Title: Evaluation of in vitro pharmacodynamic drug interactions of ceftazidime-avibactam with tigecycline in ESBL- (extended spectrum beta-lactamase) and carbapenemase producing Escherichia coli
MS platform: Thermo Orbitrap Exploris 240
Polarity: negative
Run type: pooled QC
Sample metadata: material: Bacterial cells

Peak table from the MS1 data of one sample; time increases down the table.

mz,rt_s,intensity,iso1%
132.8680,60,1.6e6,-
136.8634,60,4.1e5,-
171.8321,60,1.4e5,-
403.1840,60,1.3e5,-
89.0245,61,2.8e5,-
132.8680,63,1.6e6,-
136.8634,64,3.8e5,-
129.0559,64,2.9e5,-
167.8369,65,1.4e6,-
61.0182,66,2.0e6,-
111.0201,68,4.3e5,-
171.8320,69,9.6e5,-
171.1393,69,5.1e5,-
173.8293,69,3.0e5,-
338.1978,69,1.3e5,-
68.0143,71,3.2e5,-
107.0445,71,3.0e5,-
145.0522,71,2.9e5,-
114.9364,71,2.2e5,-
194.9061,72,1.6e5,-
194.8558,72,1.1e5,-
180.9569,73,2.1e5,-
158.8711,74,1.6e5,-
227.9842,74,1.4e5,-
160.8681,74,1.1e5,-
109.0408,75,1.8e6,-
107.0364,75,1.8e6,-
132.0569,75,1.2e6,-
97.0408,75,1.1e6,-
120.0569,75,1.0e6,-
131.0364,75,8.7e5,-
173.0835,75,5.2e5,-
123.0565,75,4.0e5,-
144.0569,75,3.1e5,-
134.0725,75,3.1e5,-
204.9349,75,1.7e5,-
106.0560,75,1.4e5,-
135.0565,75,1.1e5,-
253.1209,75,1.0e5,-
316.7269,75,1.0e5,-
145.0522,75,2.0e6,-
130.9444,75,3.8e5,-
164.0831,75,1.3e5,-
166.0624,75,1.3e5,-
328.1689,75,1.1e5,-
132.8680,76,1.5e6,-
136.8634,76,3.6e5,-
253.1116,76,3.4e5,-
76.5000,76,2.1e5,-
156.9125,76,1.8e5,-
664.4833,76,1.6e5,-
239.1263,76,1.4e5,-
635.4486,76,1.3e5,-
293.1800,76,1.3e5,-
266.1514,76,1.2e5,-
208.9348,76,1.1e5,-
172.9581,77,1.1e6,-
100.9337,77,5.2e5,-
196.9945,77,5.1e5,-
292.9461,77,1.9e5,-
221.0309,77,1.5e5,-
245.8451,77,1.4e5,-
166.9839,77,1.1e5,-
173.9577,77,1.1e5,-
586.3469,77,1.1e5,-
179.0384,77,4.7e5,-
205.9377,77,3.1e5,-
233.9244,77,1.9e5,-
314.9281,77,1.1e5,-
119.0171,78,7.4e5,-
351.2215,78,2.6e5,-
106.0386,78,1.8e5,-
379.2529,78,1.7e5,-
208.9187,78,1.7e5,-
731.5425,78,1.6e5,-
311.9019,78,1.2e5,-
258.9580,78,1.1e5,-
232.9249,79,1.2e6,-
256.9613,79,9.5e5,-
284.9692,79,6.6e5,-
292.8917,79,6.2e5,-
310.9023,79,5.0e5,-
166.0545,79,4.7e5,-
154.9476,79,2.9e5,-
309.1748,79,2.3e5,-
334.9390,79,2.2e5,-
257.9608,79,1.6e5,-
319.2316,79,1.4e5,-
235.1216,79,1.3e5,-
249.1499,79,1.3e5,-
397.2272,79,1.1e5,-
353.2167,79,1.1e5,-
88.0041,79,1.1e5,-
210.9164,79,1.0e5,-
265.1481,79,9.6e5,-
234.9217,79,1.3e5,-
293.8913,79,1.0e5,-
92.0255,80,1.6e6,7
100.9994,80,4.7e5,-
201.9511,80,1.0e5,-
185.0836,80,3.4e5,-
173.0471,80,2.7e5,-
156.0569,80,2.0e5,-
178.0624,80,1.5e5,-
222.9549,80,1.3e5,-
176.0944,80,1.2e5,-
230.0685,80,1.1e5,-
215.9159,80,1.0e5,-
109.0409,81,2.2e6,-
133.0522,81,1.9e6,7
131.0365,81,1.8e6,-
130.0413,81,1.6e6,7
132.0569,81,1.5e6,7
120.0569,81,1.3e6,-
186.0787,81,1.3e6,11
163.0628,81,1.3e6,9
171.0679,81,1.3e6,-
121.0521,81,1.3e6,-
157.0522,81,1.3e6,10
118.0412,81,1.2e6,-
68.0143,81,1.2e6,-
124.0518,81,1.2e6,-
147.0678,81,1.1e6,-
159.0679,81,9.7e5,9
82.0412,81,9.2e5,-
198.0787,81,7.1e5,-
116.0256,81,7.0e5,-
104.0256,81,6.5e5,-
136.0518,81,5.9e5,-
82.0299,81,5.7e5,-
148.0518,81,5.6e5,-
205.0733,81,5.0e5,-
150.0675,81,4.7e5,-
175.0627,81,4.5e5,-
95.0252,81,4.4e5,-
144.0569,81,4.4e5,-
138.0675,81,4.3e5,-
177.0784,81,4.2e5,-
161.0835,81,4.0e5,-
96.0568,81,3.9e5,-
174.0787,81,3.9e5,-
149.0471,81,3.7e5,-
135.0678,81,3.6e5,-
84.0285,81,3.5e5,-
212.0944,81,3.5e5,-
189.0785,81,3.3e5,-
160.0631,81,2.9e5,-
162.0788,81,2.8e5,-
169.0522,81,2.7e5,-
108.0568,81,2.7e5,-
162.0675,81,2.7e5,-
190.0737,81,2.6e5,-
117.0207,81,2.6e5,-
201.0896,81,2.6e5,-
204.0893,81,2.5e5,-
165.0784,81,2.3e5,-
160.0519,81,2.3e5,-
80.0255,81,2.2e5,-
243.1001,81,2.1e5,-
81.0459,81,2.0e5,-
158.0726,81,1.9e5,-
121.0409,81,1.9e5,-
142.0413,81,1.9e5,-
191.0941,81,1.8e5,-
280.9975,81,1.5e5,-
341.1963,81,1.4e5,-
139.0515,81,1.3e5,-
119.0616,81,1.3e5,-
119.0252,81,1.3e5,-
180.0781,81,1.1e5,-
164.0832,81,1.1e5,-
64.0193,81,1.0e5,-
223.0286,81,9.7e4,-
203.9397,82,6.7e5,-
105.0460,82,5.4e5,-
123.0566,82,4.4e5,-
148.0631,82,2.4e5,-
146.0726,82,2.3e5,-
146.0362,82,2.1e5,-
207.9350,82,1.2e5,-
232.9631,82,1.2e5,-
137.0470,82,1.1e5,-
277.0095,82,3.6e5,-
585.3434,82,2.8e5,-
286.9674,82,2.4e5,-
292.2035,82,1.9e5,-
337.2059,82,1.2e5,-
363.9445,82,1.1e5,-
673.9647,82,1.0e5,-
305.2158,83,4.3e5,-
687.9801,83,2.2e5,-
199.9529,83,2.1e5,-
140.9863,83,1.4e5,-
182.9057,83,1.1e5,-
156.9988,83,1.1e5,-
90.0099,84,2.2e6,-
69.0095,84,1.6e6,-
108.0205,84,1.4e6,-
122.0362,84,8.3e5,-
134.0362,84,7.4e5,-
